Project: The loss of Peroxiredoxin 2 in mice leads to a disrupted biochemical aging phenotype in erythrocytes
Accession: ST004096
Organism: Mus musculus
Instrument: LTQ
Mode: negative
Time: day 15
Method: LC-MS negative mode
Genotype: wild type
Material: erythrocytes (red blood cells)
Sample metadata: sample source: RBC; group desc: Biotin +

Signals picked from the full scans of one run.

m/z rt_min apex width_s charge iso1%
315.4 5.23 1.3e4 3 - -
392.4 5.23 8.2e3 4 - -
427.8 5.23 6.5e3 3 - -
856.4 5.23 6.2e3 2 - -
508.6 5.23 4.3e3 1 - -
218.1 5.23 3.6e3 6 - -
420.4 5.23 3.5e3 3 - -
224.2 5.23 3.3e3 4 - -
568.2 5.23 3.2e3 4 - -
870.2 5.23 2.5e3 4 - -
721.8 5.23 1.8e3 4 - -
569.0 5.23 1.4e4 1 - -
644.1 5.23 1.2e4 2 - -
235.2 5.23 8.7e3 3 - -
515.3 5.23 8.1e3 3 - -
447.5 5.23 7.1e3 4 - -
438.2 5.23 6.2e3 4 - -
509.9 5.23 5.9e3 2 - -
518.5 5.23 5.8e3 2 - -
207.2 5.23 5.7e3 18 - -
650.1 5.23 4.2e3 2 - -
394.1 5.23 3.6e3 4 - -
696.7 5.23 3.5e3 3 - -
630.4 5.23 2.8e3 2 - -
670.3 5.23 2.8e3 3 - -
654.9 5.23 2.2e3 4 - -
493.5 5.23 2.0e3 2 - -
623.5 5.23 1.9e3 3 - -
575.6 5.23 1.7e3 3 - -
814.3 5.23 1.5e3 5 - -
760.4 5.24 1.4e4 2 - -
268.4 5.24 1.1e4 3 - -
369.4 5.24 5.9e3 10 - -
181.1 5.24 5.1e3 55 - -
114.2 5.24 4.9e3 14 - -
718.8 5.24 4.0e3 3 - -
697.7 5.24 3.2e3 2 - -
834.4 5.24 2.4e3 4 - -
716.5 5.24 2.2e3 5 - -
473.3 5.25 1.5e4 2 - -
